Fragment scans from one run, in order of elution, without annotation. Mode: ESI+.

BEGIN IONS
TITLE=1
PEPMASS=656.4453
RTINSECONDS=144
656.4484 60
639.3107 100
638.3107 2
583.2473 31
582.2355 4
581.2390 2
532.4047 2
527.1924 6
526.1904 6
395.0827 3
338.0273 5
337.0107 3
END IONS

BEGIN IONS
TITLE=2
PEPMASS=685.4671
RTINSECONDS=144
685.4681 100
676.9509 2
667.9294 2
664.4650 7
653.4324 2
603.4052 2
592.9159 2
547.3554 4
515.3481 3
451.3042 2
444.3228 3
427.2957 2
319.2293 7
283.2035 2
283.1607 3
277.2164 4
277.1448 2
247.2093 2
233.1904 2
221.1407 2
219.1256 3
177.1105 4
175.0974 2
161.0971 3
147.0828 3
133.0867 6
117.0876 2
89.0603 3
END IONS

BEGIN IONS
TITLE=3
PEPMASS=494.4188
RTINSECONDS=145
494.4215 100
434.1605 5
390.2371 1
100.1134 28
83.0883 5
55.0590 4
END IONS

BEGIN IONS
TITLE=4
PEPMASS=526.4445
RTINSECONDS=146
526.4467 100
509.4044 1
509.3843 3
465.2420 4
200.0976 1
199.0940 2
198.0905 1
184.0675 1
105.1080 2
100.1116 3
88.1130 45
88.0770 3
END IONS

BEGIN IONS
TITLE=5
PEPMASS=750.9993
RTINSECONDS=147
750.9996 100
748.5971 1
742.4888 4
741.9832 2
679.4310 1
678.4311 1
634.4066 1
603.4320 1
504.3218 1
487.2840 2
415.2414 1
409.2904 1
371.2247 1
327.2065 2
323.1686 1
322.2414 1
304.2282 1
303.2301 2
278.2203 1
277.2138 2
259.2056 2
247.2053 2
233.1892 2
177.1133 2
147.0805 1
133.0849 3
121.0703 1
89.0611 1
END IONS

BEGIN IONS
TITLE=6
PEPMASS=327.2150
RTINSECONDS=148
251.0077 7
250.9921 36
174.9974 89
98.9858 100
93.0690 4
77.0397 4
END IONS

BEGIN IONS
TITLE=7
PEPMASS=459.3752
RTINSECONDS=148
459.3792 100
442.3534 39
386.2882 46
385.2771 5
330.2261 27
329.2173 4
328.2252 5
274.1803 6
274.1534 9
273.1744 4
273.1563 29
272.1580 11
166.0966 10
133.0854 9
123.0667 6
121.0676 3
90.0607 2
END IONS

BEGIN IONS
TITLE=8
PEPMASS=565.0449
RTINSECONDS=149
565.0452 100
556.3375 11
547.3440 16
173.0929 6
165.0859 12
147.0809 6
133.0859 11
121.0668 3
89.0578 7
57.0716 11
END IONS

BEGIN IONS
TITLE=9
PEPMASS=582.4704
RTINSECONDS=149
582.4718 100
565.3754 4
564.8759 3
546.3555 1
526.1858 15
526.1492 2
525.1573 1
470.1086 1
394.0841 1
393.0873 2
389.2643 1
371.2463 3
337.0118 1
257.1914 1
245.1876 1
243.1718 3
243.1146 1
233.1876 2
221.1257 1
191.0886 1
177.0867 1
165.0832 1
115.0579 1
100.1136 7
91.0579 1
57.0737 1
END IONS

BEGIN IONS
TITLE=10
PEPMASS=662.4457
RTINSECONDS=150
662.4504 100
645.4348 2
620.4437 2
607.3909 2
603.4233 2
597.8818 2
581.2778 6
576.3964 4
519.3290 3
444.3300 3
431.7799 1
399.2446 1
383.2828 4
371.2191 1
315.1834 1
283.1735 1
277.2046 3
256.1727 2
247.2076 6
233.2001 1
209.1190 2
187.0770 3
177.1154 1
161.0854 1
133.0890 1
89.0629 1
87.0426 1
57.0700 1
END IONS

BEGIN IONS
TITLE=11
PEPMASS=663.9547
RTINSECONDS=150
663.9554 100
647.4352 29
646.4384 3
621.4268 2
620.4216 7
603.4028 2
532.3799 3
520.3427 2
477.3116 5
471.3259 4
427.3032 3
363.2568 3
345.2474 2
321.2415 4
319.2260 4
277.2163 9
265.1623 3
257.1936 2
247.2002 4
233.1872 7
195.1210 2
177.1100 5
165.0870 2
133.0853 8
131.0704 3
121.0645 3
89.0608 3
87.0462 3
END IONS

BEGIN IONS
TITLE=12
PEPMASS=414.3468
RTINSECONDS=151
414.3482 100
397.3271 4
341.2645 3
341.2526 1
285.1986 24
285.1401 3
284.1921 13
283.2028 2
283.1873 5
229.1359 24
228.1303 35
227.1287 20
210.1174 3
167.0970 3
166.0919 4
165.0930 8
140.0749 1
122.0676 5
121.0658 5
89.0608 2
88.1142 4
57.0715 1
END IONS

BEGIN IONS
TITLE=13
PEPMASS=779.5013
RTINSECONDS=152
779.5033 100
770.9797 5
719.2996 11
589.2886 1
381.7421 2
367.2028 2
359.7184 1
330.7181 1
303.2412 1
277.2192 2
249.0941 1
235.1474 1
233.1949 1
191.1004 2
177.1145 2
175.0947 1
165.0919 1
147.0665 1
143.1537 18
143.1254 2
133.0888 3
103.0400 1
END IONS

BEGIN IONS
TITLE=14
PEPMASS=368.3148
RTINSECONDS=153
368.3185 65
295.2257 14
239.1642 27
183.1010 100
165.0915 10
121.0653 16
89.0591 5
57.0726 4
END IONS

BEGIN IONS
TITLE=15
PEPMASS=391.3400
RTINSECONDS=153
391.3364 8
331.0482 2
279.1649 10
279.1505 6
195.1210 29
167.0432 3
167.0319 7
149.0224 100
113.1314 7
57.0697 4
END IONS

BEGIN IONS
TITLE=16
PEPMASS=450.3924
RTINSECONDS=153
450.3924 100
100.1236 7
100.1110 22
83.0837 9
END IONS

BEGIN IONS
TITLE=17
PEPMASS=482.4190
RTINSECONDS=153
482.4235 100
465.3973 11
464.3064 6
353.2284 15
341.3064 34
331.1458 5
310.3089 9
200.0634 11
100.1133 18
88.1123 46
88.0731 24
END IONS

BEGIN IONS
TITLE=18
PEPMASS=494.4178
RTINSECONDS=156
494.4175 100
165.0164 3
100.1113 15
83.0873 3
END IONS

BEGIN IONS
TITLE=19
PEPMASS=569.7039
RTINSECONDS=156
569.7021 100
506.3825 14
355.2047 12
328.2063 11
327.2024 22
321.2376 11
307.1569 15
272.1581 3
270.2034 3
233.1821 6
228.1309 3
134.0867 5
133.0892 7
121.0687 7
113.0595 11
59.0671 5
59.0609 7
END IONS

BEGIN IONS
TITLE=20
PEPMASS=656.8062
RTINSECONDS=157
656.8085 3
640.3158 3
639.3098 100
638.2933 2
637.3080 5
583.2475 36
582.2436 9
581.2446 3
527.1860 9
526.1785 5
337.0242 2
END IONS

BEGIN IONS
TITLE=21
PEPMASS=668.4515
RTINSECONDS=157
668.4579 100
651.2827 4
637.3214 15
637.2997 9
603.8827 4
581.2412 20
421.2285 5
302.6812 3
277.2202 8
141.0666 1
133.0867 4
121.0804 3
121.0628 1
87.0461 3
END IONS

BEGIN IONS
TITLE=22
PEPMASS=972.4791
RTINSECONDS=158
972.4824 15
654.3320 22
638.3104 5
637.3051 100
581.2435 16
525.1779 3
END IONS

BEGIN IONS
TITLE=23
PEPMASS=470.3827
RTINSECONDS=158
470.3854 100
453.3550 37
397.2976 15
397.2857 23
383.2823 9
327.2255 19
271.1501 47
165.0923 4
121.0635 3
END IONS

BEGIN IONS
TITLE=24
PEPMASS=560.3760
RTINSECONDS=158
560.3789 100
551.8903 27
543.4436 4
543.4077 67
543.3795 4
515.3617 17
486.3471 4
473.3426 33
472.3459 12
431.2895 16
430.2881 34
429.2908 18
361.2083 21
360.2165 16
360.2043 7
359.2225 4
359.1997 7
277.2123 16
259.2025 9
254.1442 9
173.0944 2
165.0879 17
149.0902 7
135.0775 4
133.0859 24
121.0607 6
89.0833 4
57.0716 3
END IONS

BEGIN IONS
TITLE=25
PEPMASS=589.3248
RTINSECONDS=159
589.3244 100
572.4291 3
459.3082 7
425.1795 13
277.2044 4
277.1817 4
233.1835 1
165.0955 3
147.0803 1
133.0866 5
131.0731 2
59.0626 11
57.0705 1
END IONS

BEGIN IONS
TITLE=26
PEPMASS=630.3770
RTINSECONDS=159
630.3757 100
531.2726 67
471.3270 3
411.1796 6
397.2022 9
307.1170 4
263.1269 6
247.1305 2
235.1469 2
133.0634 5
119.0848 14
100.1134 10
END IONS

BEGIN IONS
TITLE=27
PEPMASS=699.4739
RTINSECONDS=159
699.4761 8
639.3115 100
638.3002 14
637.3163 3
583.2496 39
582.2446 16
581.2451 4
527.2054 2
527.1813 8
526.1799 7
END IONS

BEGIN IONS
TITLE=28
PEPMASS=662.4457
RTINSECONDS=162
662.4501 100
654.4290 5
653.9342 8
645.4857 4
645.4309 2
644.5005 1
597.8756 2
511.3210 2
423.2603 2
374.7499 1
371.2317 3
353.2178 1
352.7460 2
352.7294 2
335.2279 3
330.7173 2
327.1984 1
321.2439 1
303.2312 2
283.1725 1
277.2186 4
259.2054 2
247.2060 4
233.1909 2
209.1127 2
133.0848 5
89.0577 1
87.0442 2
END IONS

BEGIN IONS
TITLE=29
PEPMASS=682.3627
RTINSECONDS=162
682.3664 100
637.3024 18
581.2399 16
525.1847 4
END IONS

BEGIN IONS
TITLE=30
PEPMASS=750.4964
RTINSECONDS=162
750.4998 100
748.0914 1
742.4925 2
741.9763 3
733.5392 8
732.5535 1
722.4746 1
685.9338 2
678.4502 1
643.4028 1
637.2974 1
635.4243 2
635.4016 2
634.4152 3
621.4221 1
591.3496 1
576.4097 1
535.3141 2
520.3309 2
362.3080 2
321.2456 1
277.2169 4
273.2228 1
233.1901 1
209.1199 1
177.1134 2
175.0961 1
133.0842 2
END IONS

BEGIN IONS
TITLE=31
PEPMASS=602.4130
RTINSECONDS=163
602.4135 100
600.5285 4
593.8934 7
585.4341 44
585.3766 17
537.8531 7
529.3676 8
515.3549 11
501.3437 5
487.3130 5
473.3123 3
473.2633 3
459.2950 13
403.2275 6
391.2639 8
347.2906 4
324.6897 3
323.1554 3
277.2202 2
233.1904 8
221.1375 2
203.1060 31
177.1095 6
165.0876 4
133.0869 7
121.0650 2
89.0578 2
57.0730 3
END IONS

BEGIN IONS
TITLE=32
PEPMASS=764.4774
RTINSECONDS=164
764.4822 100
747.5581 1
747.5286 3
747.5047 1
691.4554 1
579.3417 1
473.2678 1
379.2521 1
321.2419 1
279.1493 1
277.2146 2
259.2072 1
235.1281 1
233.1913 1
209.1142 1
177.1124 1
177.1035 1
175.0961 1
147.0803 1
133.0868 2
103.0380 1
END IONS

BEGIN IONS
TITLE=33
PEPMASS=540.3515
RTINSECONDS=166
540.3587 100
504.2908 25
443.2263 18
372.9788 5
233.1977 51
133.0805 6
88.1127 14
END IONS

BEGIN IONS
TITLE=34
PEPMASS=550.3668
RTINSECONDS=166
550.3725 81
533.2849 100
399.2004 12
398.2075 6
303.2394 3
264.1308 3
263.1350 5
134.0682 8
121.0893 3
120.0902 14
119.0854 20
91.0562 3
57.0721 7
END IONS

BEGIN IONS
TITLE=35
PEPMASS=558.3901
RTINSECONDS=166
556.6597 5
549.8708 11
541.4075 100
541.3499 7
493.8164 21
485.3573 9
485.3409 8
457.3353 5
443.3005 5
437.7432 5
435.2948 5
429.2879 18
415.2729 33
389.3293 12
359.2170 4
359.2068 18
347.2948 8
323.2054 5
265.1893 5
233.1987 3
209.1106 8
177.1306 3
165.0905 6
133.0885 11
121.0680 8
103.0405 3
89.0611 9
57.0712 6
END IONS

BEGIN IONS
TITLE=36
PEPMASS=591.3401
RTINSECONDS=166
591.3345 100
532.2770 24
263.1316 11
177.1283 18
119.0816 11
89.0591 7
59.0694 4
59.0625 17
END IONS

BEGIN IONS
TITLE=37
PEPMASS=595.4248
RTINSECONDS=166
595.4276 100
591.3554 2
586.9180 12
578.3627 3
531.3558 3
530.8555 22
474.7886 1
389.3431 4
279.2206 2
277.2175 4
273.2214 1
271.1594 1
233.1891 1
177.1130 3
165.0911 1
149.0932 2
134.0821 2
133.0829 3
121.0644 1
89.0626 1
89.0580 2
71.0901 2
57.0722 1
END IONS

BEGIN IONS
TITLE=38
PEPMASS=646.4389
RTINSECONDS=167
646.4459 100
637.9400 19
629.4784 47
586.2387 8
586.2062 6
581.8795 8
525.7965 8
347.3106 6
325.1902 3
203.1088 7
159.0754 1
133.0824 11
116.1128 3
89.0614 6
END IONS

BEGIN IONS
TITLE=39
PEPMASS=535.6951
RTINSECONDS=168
535.6962 100
526.8967 10
518.3701 72
406.2285 11
278.2170 2
223.1388 4
177.1140 4
133.0898 6
121.0628 20
57.0720 4
END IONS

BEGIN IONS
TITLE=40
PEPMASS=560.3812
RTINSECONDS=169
560.3828 100
543.4061 3
543.3666 8
542.8748 17
501.2954 8
403.2312 6
277.2183 5
277.2045 2
233.1883 4
177.1184 9
165.0869 1
103.0394 1
57.0703 4
END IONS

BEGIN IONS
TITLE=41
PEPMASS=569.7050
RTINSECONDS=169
569.7068 100
343.2065 5
277.2209 3
209.1241 5
165.0869 1
147.0814 3
133.0857 1
89.0597 1
87.0427 2
END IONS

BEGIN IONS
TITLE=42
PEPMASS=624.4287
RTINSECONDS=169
624.4292 100
504.2845 8
277.2268 6
133.0868 6
END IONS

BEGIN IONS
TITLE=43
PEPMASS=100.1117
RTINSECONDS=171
100.1142 92
83.0866 92
55.0782 4
55.0571 100
53.0401 4
END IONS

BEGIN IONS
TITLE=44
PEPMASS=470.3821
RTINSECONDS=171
470.3831 100
453.3626 47
397.3073 3
383.2837 34
369.2643 12
355.2471 1
341.2341 35
327.2339 7
327.2125 7
271.1741 3
271.1524 45
209.1161 2
177.1095 6
165.1042 5
165.0867 8
133.0844 1
121.0674 13
89.0564 1
88.1145 1
END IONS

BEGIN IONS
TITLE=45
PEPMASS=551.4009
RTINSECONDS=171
551.4030 100
547.3588 1
542.9008 3
542.8825 10
534.2895 7
520.3491 1
486.8232 19
430.7966 1
430.7654 10
413.1880 2
397.2370 2
321.2437 2
278.2173 1
277.2188 5
265.1656 1
234.1895 1
233.1872 3
219.1239 1
177.1144 1
177.1038 1
175.1127 1
165.0877 4
133.0847 6
121.0657 4
119.0842 2
89.0620 7
87.0464 1
57.0719 4
END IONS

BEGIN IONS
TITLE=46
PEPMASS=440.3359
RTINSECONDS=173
440.3392 100
311.2047 2
311.1841 14
255.1244 25
227.1369 2
227.1235 5
165.0907 3
121.0711 3
89.0643 2
73.0272 1
END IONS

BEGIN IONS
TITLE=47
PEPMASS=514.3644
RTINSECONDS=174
514.3651 100
505.8524 20
497.3853 60
497.3674 10
449.7836 19
441.3466 3
441.3164 29
399.2623 6
393.7314 6
393.7132 9
385.2623 17
371.2503 10
357.2305 6
329.2056 5
315.1837 14
277.2061 2
259.2034 10
209.1064 17
177.1194 2
177.1115 6
165.0908 11
147.0620 3
135.0810 5
121.0624 23
119.0868 3
103.0331 3
89.0629 22
88.1130 6
END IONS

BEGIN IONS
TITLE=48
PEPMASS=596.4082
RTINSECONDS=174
596.4079 100
594.0295 3
587.9135 7
587.8873 9
579.4196 2
566.3124 4
531.8415 5
531.3530 6
431.7757 5
397.2596 3
396.7563 2
374.7548 2
365.2702 3
352.7273 2
330.7177 4
321.2439 4
308.7015 3
303.2241 6
297.1656 2
283.1750 1
275.2426 2
239.1556 4
233.1834 6
207.1036 2
133.0855 5
121.0630 4
89.0609 3
57.0724 4
END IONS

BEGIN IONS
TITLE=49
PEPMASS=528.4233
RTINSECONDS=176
528.4269 100
511.3970 45
455.3439 9
455.3218 1
427.3116 12
427.2897 2
413.2888 7
399.2717 17
383.2747 2
381.1720 1
371.2447 7
361.3027 2
315.1825 29
277.2193 2
271.1567 3
263.2047 2
253.1473 1
221.1399 1
209.1145 3
177.1150 3
165.0883 5
121.0728 2
121.0630 4
89.0583 1
END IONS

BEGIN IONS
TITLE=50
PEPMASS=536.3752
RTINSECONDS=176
536.3741 100
527.8666 11
503.1043 4
473.2513 4
471.8063 10
415.7503 9
321.2582 9
319.2224 1
309.1952 1
277.2173 13
259.2048 1
234.1911 3
233.1940 9
175.0920 5
165.0891 10
163.0986 1
149.0970 2
147.0823 2
133.0885 5
121.0691 3
117.0922 2
94.0716 1
93.0665 3
89.0600 1
87.0449 3
77.0420 3
57.0725 3
END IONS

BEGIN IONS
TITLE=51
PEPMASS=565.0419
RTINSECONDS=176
565.0435 100
277.2158 2
233.1846 11
147.0832 7
END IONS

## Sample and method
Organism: Rattus norvegicus
Run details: treatment: 10 minutes exercise; material: isolated skeletal muscle mitochondria (gastrocnemius); strain: high capacity runner (HCR); method: positive mode
Study: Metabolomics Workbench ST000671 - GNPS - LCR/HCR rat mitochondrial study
